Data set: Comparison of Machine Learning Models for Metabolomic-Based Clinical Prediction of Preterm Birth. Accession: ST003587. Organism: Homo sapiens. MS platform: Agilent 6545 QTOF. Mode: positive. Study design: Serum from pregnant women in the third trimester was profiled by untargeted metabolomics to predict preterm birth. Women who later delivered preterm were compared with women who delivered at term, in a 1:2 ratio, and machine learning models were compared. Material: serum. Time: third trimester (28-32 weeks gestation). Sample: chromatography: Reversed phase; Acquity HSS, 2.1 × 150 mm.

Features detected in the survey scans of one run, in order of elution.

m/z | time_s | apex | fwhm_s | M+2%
461.271 | 486 | 5.8e2 | 9 | -
358.294 | 486 | 1.3e3 | 3 | -
232.601 | 486 | 7.6e2 | 4 | -
178.122 | 487 | 2.9e3 | 4 | -
212.088 | 487 | 2.4e3 | 3 | -
367.210 | 487 | 1.7e3 | 4 | -
402.247 | 487 | 5.7e2 | 4 | -
221.151 | 487 | 3.8e3 | 8 | -
385.221 | 487 | 2.0e3 | 4 | -
254.085 | 487 | 5.2e2 | 5 | -
417.245 | 487 | 6.4e2 | 8 | -
158.962 | 488 | 3.9e3 | 133 | -
425.214 | 488 | 1.2e3 | 4 | -
265.104 | 488 | 6.0e2 | 7 | -
125.986 | 489 | 3.1e3 | 134 | -
325.161 | 489 | 9.0e2 | 12 | -
84.959 | 489 | 1.7e3 | 133 | -
271.130 | 489 | 8.2e2 | 4 | -
369.224 | 490 | 2.2e3 | 4 | -
265.140 | 490 | 1.1e3 | 10 | -
305.172 | 491 | 8.0e2 | 7 | -
337.161 | 491 | 5.9e2 | 6 | -
305.208 | 491 | 9.0e2 | 5 | -
140.068 | 491 | 7.9e2 | 18 | -
383.173 | 491 | 5.8e2 | 3 | -
299.182 | 492 | 2.3e3 | 4 | -
285.065 | 492 | 1.2e3 | 4 | -
224.096 | 492 | 7.7e2 | 4 | -
230.113 | 492 | 8.7e2 | 3 | -
630.386 | 492 | 8.2e2 | 11 | -
257.071 | 492 | 7.5e2 | 4 | -
472.300 | 492 | 6.4e2 | 3 | -
373.217 | 492 | 6.2e2 | 5 | -
302.305 | 492 | 1.6e3 | 4 | -
353.156 | 492 | 7.9e2 | 4 | -
183.069 | 492 | 6.9e2 | 3 | -
347.266 | 492 | 6.7e2 | 3 | -
179.143 | 493 | 1.7e3 | 4 | -
652.399 | 493 | 7.1e2 | 10 | -
129.562 | 493 | 6.6e2 | 3 | -
219.135 | 493 | 2.3e3 | 5 | -
223.167 | 493 | 7.9e2 | 6 | -
183.175 | 493 | 5.9e2 | 11 | -
608.374 | 494 | 1.2e3 | 9 | -
265.176 | 494 | 1.2e3 | 6 | -
606.381 | 494 | 1.1e3 | 6 | -
330.245 | 494 | 5.3e2 | 3 | -
630.887 | 494 | 6.0e2 | 10 | -
607.396 | 494 | 5.7e2 | 7 | -
309.130 | 494 | 1.5e3 | 4 | -
253.140 | 495 | 1.4e3 | 4 | -
213.148 | 495 | 8.9e2 | 4 | -
564.848 | 495 | 8.2e2 | 12 | -
155.570 | 495 | 7.9e2 | 4 | -
405.187 | 495 | 3.8e3 | 4 | -
176.143 | 495 | 1.7e3 | 3 | -
275.122 | 495 | 7.4e2 | 4 | -
608.875 | 495 | 7.1e2 | 9 | -
586.360 | 495 | 1.2e3 | 9 | -
404.206 | 495 | 1.0e3 | 4 | -
323.145 | 495 | 6.1e2 | 8 | -
387.179 | 496 | 1.5e3 | 4 | -
147.031 | 496 | 8.7e2 | 118 | -
440.265 | 496 | 5.5e2 | 12 | -
564.347 | 496 | 1.5e3 | 11 | -
425.135 | 496 | 1.1e3 | 4 | -
307.151 | 496 | 8.6e2 | 13 | -
343.208 | 496 | 1.2e3 | 8 | -
291.205 | 497 | 8.5e2 | 4 | -
396.240 | 497 | 8.0e2 | 10 | -
418.252 | 497 | 6.4e2 | 13 | -
259.130 | 497 | 2.3e3 | 8 | -
295.151 | 497 | 9.7e2 | 6 | -
262.177 | 497 | 8.4e2 | 4 | -
285.206 | 498 | 1.6e3 | 3 | -
224.604 | 498 | 1.0e3 | 4 | -
269.208 | 498 | 7.4e2 | 4 | -
191.599 | 498 | 5.6e2 | 4 | -
542.334 | 498 | 1.7e3 | 9 | -
303.216 | 498 | 1.2e3 | 4 | -
171.086 | 499 | 5.4e2 | 3 | -
520.320 | 499 | 1.6e3 | 11 | -
253.178 | 499 | 1.1e3 | 8 | -
374.226 | 500 | 6.8e2 | 13 | -
126.075 | 500 | 5.7e2 | 3 | -
681.435 | 500 | 1.0e3 | 16 | -
198.185 | 500 | 8.5e2 | 4 | -
498.307 | 501 | 1.6e3 | 10 | -
520.822 | 501 | 9.2e2 | 9 | -
313.234 | 502 | 5.3e2 | 4 | -
255.156 | 502 | 1.0e3 | 3 | -
279.192 | 502 | 1.6e3 | 9 | -
459.195 | 502 | 1.2e3 | 3 | -
224.604 | 503 | 3.2e3 | 4 | -
407.182 | 503 | 2.4e3 | 3 | -
233.590 | 503 | 1.0e3 | 3 | -
309.166 | 503 | 8.3e2 | 9 | -
281.171 | 503 | 8.3e2 | 7 | -
414.285 | 503 | 5.2e2 | 2 | -
232.590 | 503 | 5.2e2 | 3 | -
388.200 | 503 | 2.0e3 | 2 | -
453.178 | 503 | 1.5e3 | 4 | -
221.117 | 503 | 1.4e3 | 4 | -
305.208 | 503 | 7.5e2 | 7 | -
175.111 | 503 | 6.7e2 | 3 | -
476.185 | 503 | 2.5e3 | 3 | -
178.581 | 503 | 1.7e3 | 4 | -
374.163 | 503 | 1.4e3 | 4 | -
342.176 | 503 | 9.9e2 | 2 | -
470.168 | 503 | 9.6e2 | 4 | -
208.099 | 503 | 8.2e2 | 4 | -
333.166 | 503 | 8.0e2 | 3 | -
468.142 | 503 | 5.2e2 | 2 | -
593.385 | 504 | 2.4e3 | 11 | -
276.165 | 504 | 5.2e2 | 10 | -
315.134 | 504 | 3.2e3 | 3 | -
339.153 | 504 | 2.3e3 | 4 | -
637.410 | 504 | 1.5e3 | 16 | -
476.294 | 504 | 1.4e3 | 11 | -
199.093 | 504 | 9.0e2 | 4 | -
347.181 | 504 | 7.9e2 | 5 | -
262.143 | 504 | 1.7e3 | 4 | -
187.586 | 504 | 5.7e2 | 4 | -
367.171 | 505 | 2.7e3 | 4 | -
137.523 | 505 | 1.7e3 | 4 | -
269.172 | 505 | 1.6e3 | 4 | -
93.989 | 505 | 1.4e3 | 4 | -
269.111 | 505 | 6.3e2 | 3 | -
531.218 | 505 | 6.2e2 | 3 | -
242.070 | 505 | 3.1e3 | 3 | -
114.502 | 505 | 1.4e3 | 4 | -
233.153 | 505 | 1.1e3 | 4 | -
181.039 | 505 | 9.7e2 | 4 | -
121.028 | 505 | 8.5e2 | 4 | -
340.022 | 505 | 7.3e2 | 4 | -
278.117 | 505 | 6.7e2 | 3 | -
233.012 | 505 | 5.7e2 | 4 | -
368.018 | 505 | 5.3e2 | 4 | -
172.052 | 505 | 1.6e3 | 3 | -
275.161 | 506 | 2.5e3 | 11 | -
324.038 | 506 | 1.4e3 | 4 | -
204.980 | 506 | 6.0e2 | 4 | -
549.359 | 506 | 3.2e3 | 11 | -
454.281 | 506 | 1.2e3 | 10 | -
209.117 | 507 | 8.7e2 | 4 | -
379.208 | 507 | 8.4e2 | 3 | -
179.106 | 507 | 7.7e2 | 3 | -
251.127 | 507 | 1.3e3 | 4 | -
174.559 | 507 | 6.1e2 | 5 | -
506.336 | 507 | 9.3e2 | 11 | -
437.192 | 508 | 3.6e3 | 3 | -
439.229 | 508 | 9.4e2 | 5 | -
432.268 | 509 | 9.3e2 | 11 | -
476.619 | 509 | 5.7e2 | 8 | -
333.202 | 510 | 2.3e3 | 4 | -
337.161 | 510 | 9.9e2 | 4 | -
410.255 | 510 | 5.5e2 | 11 | -
489.302 | 510 | 1.1e3 | 7 | -
219.174 | 510 | 9.8e2 | 4 | -
277.103 | 511 | 9.5e2 | 4 | -
237.111 | 511 | 5.8e2 | 3 | -
363.177 | 511 | 1.9e3 | 4 | -
561.359 | 511 | 1.1e3 | 8 | -
339.177 | 512 | 1.6e3 | 5 | -
231.135 | 512 | 2.3e3 | 3 | -
122.097 | 512 | 1.9e3 | 5 | -
306.205 | 513 | 1.2e3 | 4 | -
121.088 | 513 | 1.9e3 | 4 | -
284.221 | 513 | 5.3e2 | 3 | -
297.177 | 513 | 1.7e3 | 3 | -
659.407 | 513 | 5.9e2 | 11 | -
305.208 | 514 | 2.6e3 | 8 | -
269.208 | 514 | 1.6e3 | 3 | -
418.285 | 514 | 7.4e2 | 10 | -
615.882 | 514 | 5.9e2 | 10 | -
321.166 | 515 | 2.3e3 | 4 | -
491.299 | 515 | 8.3e2 | 14 | -
637.896 | 515 | 6.1e2 | 11 | -
615.380 | 515 | 9.5e2 | 11 | -
186.185 | 515 | 9.5e2 | 4 | -
563.338 | 515 | 5.2e2 | 7 | -
249.146 | 515 | 8.0e2 | 4 | -
415.210 | 515 | 7.7e2 | 3 | -
286.085 | 515 | 7.2e2 | 7 | -
451.163 | 516 | 4.0e3 | 8 | 12
323.145 | 516 | 1.2e3 | 4 | -
335.181 | 516 | 1.1e3 | 6 | -
315.156 | 516 | 8.9e2 | 3 | -
593.869 | 516 | 5.8e2 | 12 | -
265.572 | 516 | 1.5e3 | 8 | -
495.127 | 516 | 1.0e3 | 8 | -
419.239 | 516 | 5.3e2 | 3 | -
489.109 | 516 | 9.4e2 | 9 | -
519.312 | 516 | 5.4e2 | 12 | -
347.182 | 517 | 5.5e2 | 4 | -
286.143 | 517 | 1.4e3 | 4 | -
308.125 | 517 | 2.2e3 | 4 | -
186.956 | 518 | 1.1e3 | 132 | -
305.172 | 518 | 6.0e2 | 10 | -
353.192 | 518 | 5.2e2 | 6 | -
